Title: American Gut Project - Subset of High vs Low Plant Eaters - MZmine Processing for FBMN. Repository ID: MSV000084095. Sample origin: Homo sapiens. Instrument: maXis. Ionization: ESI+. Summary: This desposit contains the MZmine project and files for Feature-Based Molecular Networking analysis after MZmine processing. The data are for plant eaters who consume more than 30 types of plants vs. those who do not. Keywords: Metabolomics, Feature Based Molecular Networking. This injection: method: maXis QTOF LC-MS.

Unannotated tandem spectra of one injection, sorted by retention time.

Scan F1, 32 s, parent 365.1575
133.0843 = 108 / 148.0635 = 52 / 193.0258 = 54 / 211.1080 = 54 / 219.1207 = 63 /
305.1643 = 83 / 325.0356 = 64 / 331.1811 = 57 / 363.1622 = 1310 / 365.1579 = 10000

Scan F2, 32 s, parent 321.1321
261.1332 = 218 / 319.1375 = 5859 / 321.1322 = 10000

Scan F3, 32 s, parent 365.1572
305.1559 = 55 / 321.1230 = 68 / 363.1634 = 1353 / 365.1571 = 10000

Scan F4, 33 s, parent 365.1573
305.1551 = 50 / 362.6903 = 58 / 363.1628 = 1219 / 365.1570 = 10000

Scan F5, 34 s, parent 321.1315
84.9576 = 141 / 102.0652 = 134 / 112.0767 = 127 / 141.9998 = 144 / 146.0705 = 144 /
148.0397 = 120 / 166.0791 = 137 / 173.1261 = 130 / 211.0844 = 154 / 247.0426 = 147 /
249.1359 = 154 / 261.0481 = 127 / 261.1248 = 456 / 263.0784 = 123 / 265.0439 = 137 /
277.1154 = 127 / 294.0550 = 144 / 294.1371 = 130 / 303.1300 = 123 / 319.0741 = 130 /
319.1378 = 4646 / 321.1307 = 10000

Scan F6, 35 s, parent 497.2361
90.0613 = 53 / 133.0834 = 86 / 245.0957 = 65 / 265.1242 = 56 / 430.1288 = 65 /
437.2459 = 60 / 463.2029 = 61 / 495.0255 = 73 / 495.1715 = 53 / 495.2351 = 344 /
497.2352 = 10000

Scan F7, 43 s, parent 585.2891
167.9827 = 76 / 177.1120 = 83 / 186.0940 = 81 / 239.0666 = 98 / 244.9837 = 86 /
245.1452 = 86 / 245.9456 = 81 / 247.1506 = 81 / 283.0358 = 102 / 368.9510 = 76 /
393.2915 = 83 / 405.1198 = 105 / 472.1398 = 86 / 472.8087 = 95 / 482.9490 = 86 /
498.0133 = 81 / 501.5288 = 79 / 525.2906 = 290 / 541.2563 = 90 / 583.2897 = 474 /
583.5511 = 86 / 585.2886 = 10000

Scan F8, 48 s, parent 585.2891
113.0549 = 126 / 131.0731 = 174 / 137.0466 = 148 / 184.9716 = 123 / 189.0477 = 193 /
191.0524 = 152 / 193.1102 = 134 / 195.0550 = 126 / 221.1366 = 123 / 233.1040 = 163 /
265.1495 = 130 / 371.1409 = 126 / 415.0700 = 160 / 442.1935 = 160 / 449.2576 = 123 /
504.2599 = 134 / 525.3380 = 178 / 566.2659 = 130 / 569.1799 = 134 / 575.0977 = 171 /
583.2950 = 575 / 585.2890 = 10000

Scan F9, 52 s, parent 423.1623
87.0422 = 288 / 133.0854 = 271 / 138.9854 = 329 / 150.0657 = 288 / 155.1017 = 461 /
192.9880 = 296 / 205.0170 = 485 / 209.1096 = 280 / 260.1010 = 362 / 261.0763 = 354 /
263.0611 = 263 / 278.9972 = 419 / 279.0999 = 271 / 297.1081 = 271 / 307.0915 = 280 /
337.1164 = 345 / 349.1102 = 255 / 351.9409 = 280 / 363.1765 = 362 / 364.1638 = 387 /
421.1781 = 1102 / 423.1625 = 10000

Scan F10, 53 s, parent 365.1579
103.0509 = 356 / 124.0789 = 403 / 144.0709 = 478 / 160.0481 = 365 / 162.0894 = 337 /
163.9860 = 421 / 165.0196 = 346 / 192.0796 = 412 / 210.0322 = 374 / 221.1387 = 356 /
247.0774 = 337 / 262.1204 = 356 / 263.1115 = 365 / 266.1440 = 431 / 274.0799 = 337 /
320.1656 = 356 / 348.1273 = 393 / 362.1955 = 356 / 362.6974 = 684 / 363.1576 = 3933 /
363.2072 = 1021 / 365.1582 = 10000

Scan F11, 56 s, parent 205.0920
98.9760 = 451 / 114.9723 = 367 / 133.9653 = 381 / 141.9510 = 409 / 142.9950 = 409 /
147.0914 = 310 / 159.0471 = 875 / 161.0661 = 1030 / 163.0305 = 804 / 177.0092 = 847 /
179.0011 = 395 / 182.0419 = 720 / 183.0833 = 1552 / 186.9494 = 367 / 189.0376 = 494 /
193.9789 = 310 / 194.0133 = 621 / 201.9296 = 296 / 205.0927 = 10000

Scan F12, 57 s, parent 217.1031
115.0574 = 785 / 128.0594 = 1163 / 130.0631 = 610 / 132.1009 = 1192 / 143.0616 = 843 /
144.0778 = 4622 / 155.0674 = 1047 / 155.9767 = 727 / 156.8995 = 668 / 162.9024 = 727 /
217.1054 = 10000

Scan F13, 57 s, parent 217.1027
84.9568 = 1694 / 99.0795 = 508 / 142.0521 = 847 / 143.0783 = 1271 / 144.0791 = 10000 /
160.0217 = 1229 / 170.1145 = 1356 / 172.0780 = 1483 / 173.0829 = 1526 / 173.1108 = 1356 /
198.1472 = 1526 / 202.1389 = 1949 / 215.0954 = 2457 / 217.1033 = 4788

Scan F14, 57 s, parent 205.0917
126.0429 = 698 / 128.9477 = 519 / 129.9991 = 503 / 139.0511 = 1039 / 156.9975 = 179 /
158.1040 = 422 / 159.0451 = 325 / 166.1036 = 308 / 178.9295 = 795 / 181.0439 = 244 /
181.9505 = 276 / 183.0885 = 503 / 189.0440 = 244 / 205.0909 = 10000

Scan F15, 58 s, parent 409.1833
349.1833 = 361 / 407.1882 = 4541 / 409.1834 = 10000

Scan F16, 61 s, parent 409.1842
349.1823 = 529 / 407.1888 = 6948 / 409.1830 = 10000

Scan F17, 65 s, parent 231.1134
86.0880 = 1339 / 111.0442 = 1465 / 113.9613 = 1255 / 115.0529 = 1465 / 117.0560 = 1381 /
130.0675 = 2720 / 131.9728 = 1171 / 136.9538 = 1213 / 143.0772 = 1548 / 144.0396 = 544 /
144.0786 = 1130 / 144.0966 = 1130 / 156.0798 = 1715 / 158.0962 = 7031 / 163.0206 = 1213 /
165.0636 = 1925 / 165.1949 = 1004 / 166.0848 = 1046 / 168.0848 = 879 / 188.0748 = 2971 /
214.0845 = 10000 / 231.1168 = 5063

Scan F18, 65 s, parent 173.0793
83.0512 = 906 / 83.0835 = 1027 / 102.9714 = 725 / 113.0607 = 1118 / 115.0740 = 725 /
127.0766 = 1088 / 129.0030 = 815 / 130.9703 = 1238 / 137.0654 = 1873 / 140.9509 = 846 /
145.1026 = 1027 / 146.9187 = 1329 / 149.0077 = 876 / 149.0486 = 967 / 150.0140 = 2386 /
150.9732 = 1148 / 155.0846 = 1450 / 156.1448 = 1692 / 157.1088 = 695 / 158.0206 = 1389 /
167.9467 = 755 / 173.0803 = 10000

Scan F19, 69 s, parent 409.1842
96.0898 = 253 / 130.0493 = 221 / 291.7604 = 215 / 339.2182 = 269 / 341.0220 = 253 /
349.0827 = 269 / 349.1833 = 1105 / 350.1960 = 329 / 407.1887 = 10000 / 407.3018 = 275 /
409.1841 = 7280

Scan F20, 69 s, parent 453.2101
81.0685 = 186 / 121.1012 = 208 / 161.0773 = 181 / 198.1170 = 213 / 207.0579 = 223 /
225.0651 = 186 / 248.0311 = 175 / 264.8142 = 186 / 288.0116 = 175 / 308.1666 = 191 /
341.2367 = 208 / 359.2476 = 229 / 368.8285 = 202 / 393.2061 = 670 / 394.2108 = 261 /
394.9630 = 175 / 400.1480 = 175 / 408.0895 = 229 / 433.1558 = 202 / 451.2115 = 3240 /
451.4214 = 175 / 453.2094 = 10000

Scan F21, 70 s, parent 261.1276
84.0770 = 1054 / 100.9434 = 703 / 111.0770 = 1022 / 116.0661 = 352 / 137.0706 = 1661 /
158.0960 = 3323 / 159.0336 = 895 / 172.0780 = 1118 / 175.0876 = 1150 / 182.0929 = 1182 /
184.0590 = 1022 / 189.1029 = 1310 / 195.0602 = 352 / 198.0903 = 1246 / 200.1685 = 767 /
216.1224 = 575 / 223.0254 = 799 / 244.0983 = 1470 / 261.1303 = 10000

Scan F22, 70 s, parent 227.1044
100.9879 = 1237 / 105.9329 = 1127 / 114.9718 = 1237 / 116.9976 = 1091 / 119.0048 = 1237 /
119.9768 = 1309 / 120.0739 = 1200 / 121.0793 = 982 / 143.9577 = 1200 / 149.1024 = 1164 /
153.9587 = 1309 / 156.0981 = 945 / 161.9435 = 1200 / 161.9742 = 1018 / 163.0639 = 1854 /
163.9451 = 1237 / 181.9504 = 1345 / 186.9571 = 1091 / 199.0570 = 1309 / 204.9647 = 1382 /
205.0895 = 1672 / 227.1061 = 10000

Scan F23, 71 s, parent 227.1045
97.9657 = 845 / 113.9639 = 604 / 117.9350 = 1232 / 126.0525 = 822 / 128.9371 = 701 /
136.9537 = 749 / 145.0118 = 822 / 161.0647 = 991 / 163.1166 = 942 / 163.9390 = 2898 /
177.0388 = 845 / 181.9457 = 724 / 183.0822 = 870 / 184.9722 = 701 / 186.9598 = 2078 /
190.0452 = 1183 / 195.0545 = 942 / 197.1403 = 773 / 203.0618 = 749 / 204.9641 = 580 /
216.1015 = 942 / 227.1045 = 10000

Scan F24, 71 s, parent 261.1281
86.0977 = 1436 / 110.9932 = 1211 / 120.0857 = 1838 / 144.0734 = 1884 / 147.1207 = 2152 /
158.1001 = 2781 / 167.0728 = 1793 / 170.0752 = 1256 / 170.0992 = 2600 / 173.9956 = 1884 /
187.0353 = 1838 / 187.0540 = 1973 / 189.0095 = 1659 / 195.0603 = 1838 / 196.9342 = 1884 /
198.0646 = 1390 / 208.0105 = 1436 / 234.9905 = 1345 / 243.1200 = 2063 / 244.0947 = 2871 /
256.1116 = 1704 / 261.1274 = 10000

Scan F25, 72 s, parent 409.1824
85.0274 = 404 / 120.0774 = 321 / 126.0945 = 272 / 133.0638 = 313 / 134.0918 = 379 /
150.1360 = 330 / 155.9896 = 330 / 190.9724 = 338 / 222.9587 = 296 / 263.1543 = 305 /
276.8345 = 313 / 287.1531 = 313 / 295.1300 = 412 / 321.0339 = 280 / 349.1863 = 1655 /
357.2382 = 412 / 359.2528 = 354 / 360.9100 = 288 / 363.9607 = 280 / 367.7957 = 280 /
407.1902 = 10000 / 409.1826 = 9590

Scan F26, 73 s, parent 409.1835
121.1006 = 267 / 154.0248 = 244 / 165.0546 = 229 / 166.9825 = 229 / 168.0605 = 321 /
174.1008 = 352 / 188.0606 = 229 / 191.0587 = 252 / 211.0715 = 313 / 238.1153 = 252 /
251.0217 = 283 / 268.0850 = 313 / 272.0077 = 283 / 284.9237 = 229 / 297.1436 = 267 /
322.2070 = 397 / 323.1427 = 244 / 349.1811 = 1268 / 350.1838 = 260 / 367.1687 = 229 /
407.1893 = 10000 / 409.1833 = 5239

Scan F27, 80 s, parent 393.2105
86.0946 = 229 / 136.0737 = 235 / 160.0727 = 217 / 199.0535 = 223 / 219.0780 = 253 /
224.0009 = 229 / 237.2332 = 326 / 251.1397 = 193 / 260.0873 = 211 / 264.9789 = 193 /
289.0084 = 199 / 309.0469 = 217 / 317.0584 = 229 / 329.1136 = 199 / 341.2573 = 199 /
347.1882 = 253 / 350.1019 = 217 / 363.1264 = 199 / 363.1747 = 205 / 391.1530 = 296 /
391.2039 = 428 / 393.2093 = 10000

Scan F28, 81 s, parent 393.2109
86.0976 = 240 / 127.0535 = 277 / 132.0974 = 176 / 151.1243 = 197 / 161.0714 = 266 /
167.0349 = 245 / 169.0213 = 197 / 177.1181 = 277 / 227.1089 = 192 / 229.9724 = 197 /
249.1591 = 229 / 261.0812 = 224 / 277.9563 = 213 / 320.1479 = 192 / 325.1337 = 208 /
347.1886 = 240 / 365.2014 = 186 / 369.2262 = 181 / 374.1842 = 202 / 389.2359 = 224 /
391.1978 = 421 / 393.2103 = 10000

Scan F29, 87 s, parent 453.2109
393.2098 = 1373 / 451.2168 = 10000 / 453.2103 = 6519

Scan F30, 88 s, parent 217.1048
88.0756 = 1119 / 111.0411 = 1455 / 128.9557 = 1194 / 133.1028 = 1530 / 142.0915 = 1455 /
163.1157 = 1829 / 168.0227 = 858 / 190.9632 = 671 / 199.0977 = 1268 / 200.0863 = 597 /
205.0312 = 410 / 208.9650 = 895 / 217.1067 = 10000
